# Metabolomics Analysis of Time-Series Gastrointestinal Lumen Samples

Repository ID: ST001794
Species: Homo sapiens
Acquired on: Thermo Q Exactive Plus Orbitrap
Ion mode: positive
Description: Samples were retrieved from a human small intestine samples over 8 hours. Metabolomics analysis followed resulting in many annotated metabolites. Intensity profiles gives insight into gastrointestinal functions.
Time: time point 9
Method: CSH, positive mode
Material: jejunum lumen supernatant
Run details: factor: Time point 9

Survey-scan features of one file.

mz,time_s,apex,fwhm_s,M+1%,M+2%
180.160,183,1.2e5,21,-,-
785.690,183,1.2e5,2,-,-
507.334,183,1.1e5,2,-,-
718.567,184,6.0e5,2,-,-
713.612,184,5.6e5,2,-,-
740.549,184,5.5e5,2,-,-
140.069,184,5.1e5,2,-,-
773.548,184,3.1e5,2,49,-
196.160,184,1.6e5,16,-,-
855.579,184,1.3e5,2,-,-
369.353,184,1.1e5,2,-,-
496.342,184,1.1e5,3,-,-
236.169,184,5.2e5,3,-,-
253.254,184,4.9e5,2,-,-
552.405,184,4.6e5,3,32,-
383.257,184,4.1e5,4,22,-
214.110,184,2.8e5,23,-,-
336.252,184,1.7e5,4,-,-
390.360,184,1.4e5,3,-,-
213.229,184,1.3e5,6,-,-
214.957,184,1.3e5,4,-,-
158.035,184,1.1e5,10,-,-
196.220,184,1.1e5,16,-,-
425.243,184,1.0e5,2,-,-
784.687,185,2.3e5,3,-,-
503.259,185,2.2e5,3,-,-
498.245,185,1.1e5,4,-,-
332.296,185,3.2e5,2,-,-
220.052,185,1.2e5,11,-,-
359.328,185,1.1e5,3,-,-
493.230,185,1.1e5,4,-,-
343.333,186,2.9e5,7,-,-
341.318,186,1.9e5,18,-,-
430.333,186,1.5e5,2,-,-
460.271,186,1.5e5,6,-,-
196.162,186,1.2e5,7,-,-
187.062,186,2.6e5,18,-,-
301.196,186,1.4e5,6,-,-
288.923,187,5.0e5,6,-,-
451.305,187,3.3e5,3,37,-
474.381,187,2.2e5,3,16,-
395.278,187,1.8e5,3,-,-
141.139,187,1.1e5,18,-,-
472.904,187,1.0e5,5,-,-
398.899,187,1.0e5,5,-,-
139.124,187,6.0e5,19,11,-
446.349,187,3.7e5,3,-,-
198.197,187,1.2e5,6,-,-
534.875,187,1.1e5,4,-,-
420.887,188,1.7e5,5,-,-
424.899,188,1.4e5,4,-,-
225.210,188,1.4e5,4,-,-
510.357,188,1.0e5,2,-,-
466.887,188,1.0e5,4,-,-
214.150,188,5.3e5,6,-,-
214.029,188,2.9e5,4,-,-
220.935,188,2.5e5,5,-,-
188.055,188,2.3e5,7,-,-
278.894,188,1.9e5,5,-,-
196.181,188,1.7e5,12,-,-
429.242,188,1.6e5,4,-,-
294.940,188,1.3e5,5,-,-
356.911,189,2.2e5,5,-,-
283.276,189,1.4e5,6,-,-
346.882,189,1.3e5,4,-,-
252.047,189,1.0e5,3,-,-
216.924,189,3.4e5,6,-,-
430.915,189,2.9e5,5,-,-
214.065,189,1.1e5,7,-,-
507.334,189,1.1e5,2,-,-
362.928,190,2.8e5,6,-,-
352.899,190,1.8e5,5,-,-
214.113,190,1.6e5,7,-,-
153.139,190,1.2e5,7,-,-
385.237,190,1.1e5,3,-,-
414.271,190,4.4e5,6,-,-
158.965,190,1.6e5,6,-,-
435.323,190,1.3e5,6,-,-
172.207,190,1.3e5,17,-,-
124.087,190,1.1e5,17,-,-
138.128,190,1.1e5,6,-,-
557.270,191,6.7e5,2,31,-
363.254,191,6.5e5,4,22,-
249.186,191,6.0e5,2,-,-
519.373,191,5.6e5,1,-,-
541.252,191,1.1e5,3,-,-
308.208,191,1.1e5,10,-,-
561.420,191,5.4e5,2,-,-
575.436,191,4.2e5,2,-,-
551.253,191,3.9e5,4,-,-
491.341,191,3.5e5,2,-,-
526.413,191,2.3e5,2,-,-
881.569,191,1.6e5,2,-,-
877.558,191,1.5e5,2,-,-
265.254,192,7.0e5,3,-,-
483.265,192,6.8e5,3,25,-
214.145,192,5.6e5,5,-,-
465.301,192,5.5e5,3,-,-
443.350,192,4.4e5,2,29,-
460.346,192,3.9e5,3,-,-
142.004,192,3.8e5,40,-,-
844.599,192,3.1e5,2,-,-
405.321,192,2.5e5,1,-,-
237.078,192,1.1e5,3,-,-
1225.891,193,4.1e5,3,87,46
840.640,193,2.9e5,2,-,-
506.273,193,2.9e5,4,-,-
210.111,193,2.3e5,2,-,-
197.168,193,1.2e5,43,-,-
198.178,193,2.9e5,23,-,-
472.402,193,2.5e5,4,-,-
294.244,193,2.2e5,2,-,-
340.395,193,2.2e5,3,-,-
214.034,194,7.0e5,14,-,-
486.417,194,7.0e5,2,45,-
259.149,194,6.2e5,4,-,-
214.106,194,4.4e5,97,-,-
408.312,194,1.5e5,1,-,-
458.386,194,1.4e5,2,-,-
214.958,194,1.1e5,4,-,-
811.574,195,4.5e5,3,50,-
362.928,195,3.2e5,2,-,-
167.155,195,1.6e5,7,-,-
429.242,195,4.9e5,2,-,-
288.923,195,4.6e5,2,-,-
216.924,195,3.9e5,3,-,-
125.108,195,3.2e5,68,-,-
449.339,195,2.9e5,3,-,-
220.935,195,2.2e5,3,-,-
450.359,195,2.1e5,3,-,-
430.915,195,1.9e5,2,-,-
352.899,195,1.6e5,2,-,-
341.318,195,1.5e5,2,-,-
294.940,195,1.5e5,2,-,-
301.196,195,1.2e5,2,-,-
302.142,195,1.1e5,2,-,-
343.333,195,2.1e5,3,-,-
158.965,196,2.2e5,3,-,-
297.291,196,1.2e5,8,-,-
725.532,196,1.7e5,2,-,-
350.255,197,2.7e5,16,-,-
187.058,197,2.6e5,11,-,-
570.402,197,2.4e5,2,-,-
298.275,197,1.8e5,7,-,-
405.172,197,1.7e5,3,-,-
214.113,197,1.6e5,7,-,-
214.065,197,1.6e5,5,-,-
334.237,197,1.5e5,4,-,-
394.294,197,1.4e5,5,-,-
280.164,197,1.2e5,6,-,-
607.361,197,1.0e5,2,-,-
280.265,197,6.7e5,15,-,-
367.217,197,6.6e5,2,20,-
282.280,197,6.6e5,4,28,-
320.257,197,6.1e5,5,20,-
378.211,197,6.0e5,2,25,70
300.146,197,4.6e5,168,-,-
214.145,197,4.6e5,3,-,-
125.987,197,4.4e5,3,-,-
210.111,197,4.0e5,4,-,-
367.283,197,3.5e5,3,-,-
218.152,197,3.4e5,3,-,-
187.062,197,3.2e5,17,-,-
585.379,197,3.1e5,2,-,-
283.265,197,2.7e5,3,-,-
390.281,197,2.5e5,3,-,-
396.234,197,2.1e5,3,-,-
582.379,197,1.9e5,2,25,-
167.014,197,1.9e5,3,-,-
360.325,197,1.9e5,3,-,-
265.254,197,1.8e5,4,-,-
196.095,197,1.7e5,4,-,-
619.512,197,1.7e5,1,-,-
699.456,197,1.6e5,2,-,-
352.248,197,1.6e5,4,-,-
687.421,197,1.6e5,3,-,-
167.035,197,1.5e5,9,-,-
145.018,197,1.4e5,2,-,-
500.324,197,1.3e5,2,-,-
408.243,197,1.2e5,2,-,-
297.263,197,1.2e5,11,-,-
374.328,197,1.2e5,3,-,-
673.456,197,1.2e5,2,-,-
278.249,197,1.1e5,3,-,-
381.269,198,6.1e5,3,24,-
353.268,198,3.5e5,3,-,-
241.175,198,2.2e5,13,-,-
382.206,198,2.0e5,2,-,-
220.168,198,2.0e5,3,-,-
300.291,198,1.8e5,3,-,-
186.045,198,1.7e5,3,-,-
391.262,198,1.5e5,3,-,-
121.029,198,1.4e5,4,-,-
625.451,198,1.4e5,3,-,-
357.149,198,1.4e5,3,-,-
122.082,198,1.4e5,2,-,-
371.164,198,1.3e5,2,-,-
804.485,198,1.3e5,2,-,-
217.106,198,1.2e5,3,-,-
365.292,198,1.1e5,2,-,-
